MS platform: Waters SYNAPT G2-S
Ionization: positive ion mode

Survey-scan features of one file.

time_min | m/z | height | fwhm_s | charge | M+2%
19.21 | 658.5092 | 3.5e2 | 42 | - | -
19.27 | 328.2096 | 7.9e2 | 132 | - | -
19.27 | 234.1847 | 6.9e2 | 152 | - | -
19.27 | 407.3342 | 6.6e2 | 132 | - | -
19.27 | 349.3290 | 6.4e2 | 74 | - | -
19.27 | 267.2065 | 5.6e2 | 69 | - | -
19.27 | 725.5217 | 4.0e2 | 32 | - | -
19.35 | 315.1776 | 4.7e2 | 115 | - | -
19.35 | 366.1581 | 4.4e2 | 20 | - | -
19.35 | 230.1399 | 4.1e2 | 20 | - | -
19.35 | 500.1551 | 3.8e2 | 32 | - | -
19.35 | 213.8460 | 3.3e2 | 29 | - | -
19.41 | 312.3614 | 9.7e2 | 210 | - | -
19.41 | 752.6340 | 8.5e2 | 66 | - | -
19.41 | 325.2117 | 6.9e2 | 221 | - | -
19.41 | 445.2901 | 6.7e2 | 71 | - | -
19.41 | 354.2835 | 6.4e2 | 115 | - | -
19.41 | 788.6095 | 6.3e2 | 32 | - | -
19.41 | 308.2294 | 6.1e2 | 32 | - | -
19.41 | 166.1337 | 5.8e2 | 78 | - | -
19.41 | 614.4830 | 5.4e2 | 118 | - | -
19.41 | 293.1855 | 5.4e2 | 37 | - | -
19.41 | 210.2038 | 4.9e2 | 57 | - | -
19.41 | 265.0190 | 4.2e2 | 32 | - | -
19.46 | 241.2713 | 1.1e3 | 233 | - | -
19.46 | 193.1449 | 9.4e2 | 275 | - | -
19.46 | 280.1900 | 7.3e2 | 156 | - | -
19.46 | 271.1510 | 5.8e2 | 313 | - | -
19.46 | 816.6300 | 4.9e2 | 42 | - | -
19.46 | 759.5680 | 4.8e2 | 46 | - | -
19.54 | 283.1739 | 1.2e3 | 66 | - | -
19.54 | 285.2901 | 5.3e2 | 53 | - | -
19.54 | 311.2692 | 5.1e2 | 147 | - | -
19.54 | 732.5392 | 4.6e2 | 36 | - | -
19.60 | 779.1354 | 1.0e3 | 32 | - | -
19.60 | 335.3402 | 4.4e2 | 25 | - | -
19.68 | 786.6011 | 8.3e2 | 98 | - | -
19.68 | 143.1179 | 7.2e2 | 29 | - | -
19.68 | 476.2997 | 7.1e2 | 45 | - | -
19.68 | 614.1881 | 5.3e2 | 32 | - | -
19.68 | 665.4127 | 4.7e2 | 41 | - | -
19.68 | 136.0615 | 4.5e2 | 103 | - | -
19.68 | 324.1983 | 4.5e2 | 54 | - | -
19.68 | 290.2069 | 4.2e2 | 62 | - | -
19.74 | 297.2165 | 7.9e2 | 201 | - | -
19.74 | 640.5790 | 6.1e2 | 49 | - | -
19.74 | 244.7862 | 5.5e2 | 254 | - | -
19.74 | 188.1277 | 5.2e2 | 118 | - | -
19.74 | 270.2162 | 5.1e2 | 69 | - | -
19.74 | 208.1327 | 4.7e2 | 95 | - | -
19.74 | 790.5885 | 3.5e2 | 29 | - | -
19.82 | 707.1373 | 1.0e3 | 45 | - | -
19.82 | 792.6749 | 8.2e2 | 29 | - | -
19.82 | 607.3809 | 6.4e2 | 66 | - | -
19.82 | 246.7828 | 6.0e2 | 69 | - | -
19.82 | 149.0595 | 5.0e2 | 61 | - | -
19.82 | 137.1072 | 3.9e2 | 37 | - | -
19.88 | 439.1947 | 1.1e3 | 54 | - | -
19.88 | 701.4064 | 9.9e2 | 45 | - | -
19.88 | 689.1912 | 9.1e2 | 49 | 1 | -
19.88 | 523.4667 | 6.1e2 | 78 | - | -
19.88 | 299.1608 | 5.1e2 | 213 | - | -
19.88 | 373.2168 | 3.5e2 | 49 | - | -
19.88 | 391.3376 | 3.2e2 | 29 | - | -
19.94 | 468.5812 | 9.0e2 | 53 | - | -
19.94 | 457.2696 | 5.2e2 | 115 | - | -
19.94 | 831.6834 | 4.1e2 | 41 | - | -
19.94 | 215.1265 | 3.7e2 | 29 | - | -
19.94 | 367.1542 | 3.6e2 | 34 | - | -
20.02 | 689.2007 | 9.9e2 | 78 | - | -
20.02 | 753.2344 | 8.3e2 | 164 | - | -
20.02 | 782.1459 | 7.6e2 | 172 | - | -
20.02 | 470.5769 | 7.4e2 | 218 | - | -
20.02 | 213.8465 | 6.0e2 | 180 | - | -
20.02 | 328.2091 | 6.0e2 | 49 | - | -
20.02 | 252.2045 | 5.9e2 | 32 | - | -
20.02 | 658.5038 | 5.2e2 | 29 | - | -
20.02 | 389.2527 | 5.1e2 | 24 | - | -
20.02 | 335.1242 | 5.0e2 | 78 | - | -
20.02 | 633.1072 | 4.9e2 | 81 | - | -
20.02 | 668.6075 | 4.7e2 | 41 | - | -
20.08 | 283.0446 | 7.2e2 | 42 | - | -
20.08 | 338.6869 | 6.8e2 | 160 | - | -
20.08 | 665.4619 | 5.9e2 | 57 | - | -
20.08 | 322.1334 | 4.3e2 | 29 | - | -
20.08 | 292.1941 | 4.3e2 | 25 | - | -
20.08 | 279.2059 | 4.0e2 | 29 | - | -
20.16 | 322.2098 | 9.8e2 | 45 | - | -
20.16 | 787.6047 | 9.1e2 | 147 | - | -
20.16 | 629.3060 | 5.3e2 | 34 | - | -
20.16 | 304.7423 | 5.2e2 | 91 | - | -
20.16 | 457.3003 | 5.1e2 | 144 | - | -
20.16 | 632.1107 | 5.0e2 | 218 | - | -
20.16 | 836.7634 | 4.7e2 | 37 | - | -
20.22 | 357.0708 | 1.1e3 | 37 | - | -
20.22 | 652.4085 | 7.3e2 | 147 | - | -
20.22 | 780.1593 | 6.2e2 | 37 | - | -
20.22 | 246.7846 | 6.1e2 | 41 | - | -
20.22 | 547.3589 | 5.6e2 | 61 | - | -
20.22 | 227.1772 | 5.0e2 | 37 | - | -
20.22 | 119.0882 | 4.8e2 | 66 | - | -
20.22 | 584.4689 | 4.6e2 | 57 | - | -
20.22 | 407.3380 | 3.9e2 | 24 | - | -
20.30 | 129.1022 | 8.2e2 | 53 | - | -
20.30 | 567.3228 | 6.9e2 | 45 | - | -
20.30 | 393.2069 | 6.0e2 | 99 | - | -
20.30 | 752.6359 | 5.7e2 | 71 | - | -
20.30 | 272.2574 | 4.8e2 | 127 | - | -
20.30 | 264.1954 | 4.0e2 | 24 | - | -
20.30 | 552.5027 | 3.9e2 | 71 | - | -
20.30 | 287.3132 | 3.6e2 | 37 | - | -
20.30 | 829.6598 | 3.3e2 | 45 | - | -
20.36 | 762.2254 | 1.3e3 | 15 | - | -
20.36 | 347.1776 | 1.2e3 | 32 | - | -
20.36 | 252.1699 | 1.1e3 | 54 | - | -
20.36 | 322.7126 | 7.5e2 | 139 | - | -
20.36 | 603.5314 | 6.5e2 | 29 | - | -
20.36 | 456.6011 | 5.9e2 | 64 | - | -
20.36 | 252.1959 | 5.2e2 | 29 | - | -
20.42 | 487.5094 | 9.4e2 | 57 | - | -
20.42 | 561.3710 | 6.1e2 | 137 | - | -
20.42 | 334.6925 | 5.5e2 | 135 | - | -
20.42 | 459.3043 | 4.6e2 | 45 | - | -
20.42 | 347.7338 | 3.8e2 | 62 | - | -
20.50 | 170.1289 | 1.2e3 | 157 | - | -
20.50 | 668.6239 | 8.0e2 | 74 | - | -
20.50 | 504.1012 | 6.5e2 | 42 | - | -
20.50 | 409.2831 | 6.0e2 | 49 | - | -
20.50 | 549.4850 | 6.0e2 | 93 | - | -
20.50 | 693.4458 | 6.0e2 | 74 | - | -
20.50 | 761.3904 | 5.6e2 | 91 | - | -
20.50 | 649.4262 | 5.4e2 | 79 | - | -
20.50 | 213.2400 | 4.9e2 | 37 | - | -
20.50 | 335.3393 | 4.5e2 | 24 | - | -
20.50 | 702.4135 | 4.5e2 | 74 | - | -
20.50 | 104.1067 | 3.9e2 | 37 | - | -
20.56 | 483.2221 | 6.8e2 | 33 | - | -
20.56 | 454.2112 | 5.9e2 | 86 | - | -
20.56 | 479.6245 | 5.7e2 | 111 | - | -
20.56 | 292.1881 | 4.9e2 | 17 | - | -
20.56 | 685.4354 | 4.8e2 | 36 | - | -
20.56 | 428.3708 | 3.5e2 | 52 | - | -
20.56 | 382.2528 | 3.2e2 | 33 | - | -
20.64 | 250.1884 | 7.1e2 | 94 | - | -
20.64 | 585.2852 | 6.9e2 | 118 | - | -
20.64 | 796.7346 | 6.0e2 | 198 | - | -
20.64 | 687.4388 | 5.5e2 | 37 | - | -
20.64 | 605.3979 | 5.1e2 | 66 | - | -
20.64 | 497.5968 | 5.1e2 | 90 | - | -
20.64 | 820.7296 | 5.0e2 | 24 | - | -
20.64 | 635.4101 | 4.8e2 | 49 | - | -
20.64 | 794.7258 | 4.6e2 | 29 | - | -
20.64 | 537.4828 | 4.5e2 | 36 | - | -
20.64 | 577.5164 | 4.0e2 | 17 | - | -
20.64 | 490.0533 | 3.3e2 | 57 | - | -
20.70 | 176.1278 | 1.4e3 | 73 | - | -
20.70 | 495.5992 | 4.5e2 | 90 | - | -
20.70 | 500.1539 | 4.4e2 | 32 | - | -
20.78 | 848.7634 | 4.3e2 | 29 | - | -
20.78 | 488.3458 | 3.6e2 | 29 | - | -
20.78 | 431.3877 | 3.5e2 | 24 | - | -
20.84 | 836.2501 | 8.8e2 | 49 | - | -
20.84 | 792.6668 | 8.1e2 | 103 | 1 | -
20.84 | 347.3097 | 7.0e2 | 123 | - | -
20.84 | 250.1908 | 6.8e2 | 161 | - | -
20.84 | 547.3263 | 6.0e2 | 32 | - | -
20.84 | 238.1792 | 5.1e2 | 20 | - | -
20.84 | 389.2503 | 4.5e2 | 37 | - | -
20.90 | 503.3328 | 7.1e2 | 156 | - | -
20.90 | 175.1447 | 5.8e2 | 53 | - | -
20.90 | 196.1685 | 3.3e2 | 20 | - | -
20.98 | 343.2938 | 1.3e3 | 144 | - | -
20.98 | 227.1815 | 9.0e2 | 32 | - | -
20.98 | 262.7575 | 8.0e2 | 127 | - | -
20.98 | 340.3925 | 4.8e2 | 135 | - | -
20.98 | 370.3877 | 4.4e2 | 41 | - | -
20.98 | 264.7546 | 4.4e2 | 34 | - | -
20.98 | 287.7789 | 3.6e2 | 64 | - | -
21.04 | 343.0173 | 5.2e2 | 20 | - | -
21.04 | 517.3327 | 4.4e2 | 34 | - | -
21.04 | 330.3140 | 4.0e2 | 29 | - | -
21.12 | 266.1949 | 6.5e2 | 161 | - | -
21.12 | 351.1392 | 4.9e2 | 49 | - | -
21.12 | 460.4777 | 4.8e2 | 29 | - | -
21.18 | 457.2686 | 5.1e2 | 86 | - | -
21.18 | 310.2201 | 5.1e2 | 69 | - | -
21.18 | 304.7391 | 4.1e2 | 66 | - | -
21.26 | 452.6055 | 8.1e2 | 213 | - | -
21.26 | 415.2512 | 8.0e2 | 144 | - | -
21.26 | 290.2046 | 7.4e2 | 69 | - | -
21.26 | 260.7602 | 6.0e2 | 292 | - | -
21.26 | 759.5566 | 5.2e2 | 57 | - | -
21.26 | 366.4095 | 3.2e2 | 41 | - | -
21.32 | 664.4604 | 9.4e2 | 46 | 1 | -
21.32 | 723.4997 | 9.0e2 | 20 | - | -
21.32 | 369.4266 | 7.7e2 | 144 | - | -
21.32 | 290.2080 | 7.6e2 | 42 | - | -
21.32 | 256.2628 | 4.2e2 | 95 | - | -
21.32 | 179.0349 | 4.2e2 | 54 | - | -
21.32 | 328.2129 | 4.1e2 | 32 | - | -
